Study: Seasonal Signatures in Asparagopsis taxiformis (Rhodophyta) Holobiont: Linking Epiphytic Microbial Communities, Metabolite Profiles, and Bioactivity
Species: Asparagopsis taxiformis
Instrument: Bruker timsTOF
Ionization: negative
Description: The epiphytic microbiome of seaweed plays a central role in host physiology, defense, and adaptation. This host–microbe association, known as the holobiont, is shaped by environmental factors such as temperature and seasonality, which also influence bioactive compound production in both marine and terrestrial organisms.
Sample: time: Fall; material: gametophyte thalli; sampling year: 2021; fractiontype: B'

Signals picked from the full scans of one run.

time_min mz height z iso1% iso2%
7.06 419.1064 2.0e3 - - -
7.08 225.1495 2.8e3 - - -
7.08 353.2001 2.3e3 - - -
7.08 808.8328 2.3e3 - - -
7.08 810.8342 2.3e3 - - -
7.08 826.8435 1.5e3 - - -
7.10 289.0271 3.1e3 - - -
7.10 423.6598 2.4e3 - - -
7.10 297.2435 2.1e3 - - -
7.10 425.6580 2.1e3 - - -
7.10 828.8403 1.5e3 - - -
7.10 812.8631 1.3e3 - - -
7.12 180.8420 2.9e3 - - -
7.12 178.8440 2.7e3 - - -
7.12 180.8267 2.5e3 - - -
7.12 184.8230 2.4e3 - - -
7.15 383.1869 3.2e3 - - -
7.15 287.0290 3.0e3 - - -
7.15 243.0795 2.7e3 - - -
7.15 447.1794 2.5e3 - - -
7.15 316.0273 2.4e3 - - -
7.17 736.9089 3.3e3 - - -
7.17 407.1868 2.7e3 - - -
7.17 577.1044 2.1e3 - - -
7.17 537.1121 2.0e3 - - -
7.19 335.0152 2.3e3 - - -
7.19 409.1659 1.4e3 - - -
7.21 250.7535 3.1e3 - - -
7.21 252.7514 2.8e3 - - -
7.21 814.8562 2.2e3 - - -
7.23 419.1064 2.4e3 - - -
7.25 221.1540 1.6e3 - - -
7.25 208.9082 1.2e3 - - -
7.28 269.1217 2.0e3 - - -
7.30 491.2658 3.0e3 - - -
7.30 299.2590 2.1e3 - - -
7.30 758.8911 1.4e3 - - -
7.32 383.2434 1.8e3 - - -
7.34 204.9134 2.3e3 - - -
7.37 219.1391 2.5e3 - - -
7.39 461.1960 2.8e3 - - -
7.39 297.1707 2.7e3 - - -
7.39 397.2023 2.6e3 - - -
7.39 421.2031 2.5e3 - - -
7.39 591.1216 2.1e3 - - -
7.39 668.9562 1.6e3 - - -
7.39 244.8277 1.3e3 - - -
7.39 637.0340 1.3e3 - - -
7.39 166.9575 1.2e3 - - -
7.41 237.1499 2.6e3 - - -
7.41 489.0936 2.0e3 - - -
7.41 551.1287 1.9e3 - - -
7.43 261.1863 3.0e3 - - -
7.43 246.8980 1.3e3 - - -
7.47 653.3014 2.7e3 - - -
7.47 764.9201 2.2e3 - - -
7.47 858.8357 1.2e3 - - -
7.50 606.9968 2.4e3 - - -
7.54 325.2022 2.5e3 - - -
7.54 779.9390 2.1e3 - - -
7.54 278.8301 1.7e3 - - -
7.56 282.8259 2.0e3 - - -
7.56 890.8611 1.8e3 - - -
7.56 866.8714 1.8e3 - - -
7.56 782.8885 1.5e3 - - -
7.58 800.9244 2.2e3 - - -
7.60 310.8775 1.3e3 - - -
7.62 569.6214 2.4e3 - - -
7.64 984.7305 3.2e3 - - -
7.64 313.2386 2.0e3 - - -
7.66 353.2157 1.7e3 - - -
7.67 323.1863 3.1e3 - - -
7.69 274.1845 2.2e3 - - -
7.69 417.2099 1.9e3 - - -
7.69 226.1811 1.8e3 - - -
7.69 138.8752 1.2e3 - - -
7.71 622.9926 1.5e3 - - -
7.73 321.2102 3.3e3 - - -
7.73 770.8679 2.9e3 - - -
7.73 290.7755 1.9e3 - - -
7.75 796.8565 3.3e3 - - -
7.75 251.2014 1.9e3 - - -
7.76 794.8502 2.4e3 - - -
7.76 244.9061 1.5e3 - - -
7.78 842.8418 3.0e3 - - -
7.80 750.9047 3.0e3 - - -
7.80 357.2540 2.6e3 - - -
7.80 118.9270 1.4e3 - - -
7.82 263.1652 3.2e3 - - -
7.82 487.1304 1.8e3 - - -
7.82 208.9081 1.7e3 - - -
7.86 630.9958 3.0e3 - - -
7.86 611.0111 2.3e3 - - -
7.86 267.1063 2.0e3 - - -
7.88 186.9259 1.4e3 - - -
7.90 339.2179 3.1e3 - - -
7.90 246.8982 1.7e3 - - -
7.90 453.1875 1.2e3 - - -
7.92 273.1502 2.2e3 - - -
7.94 419.2802 1.8e3 - - -
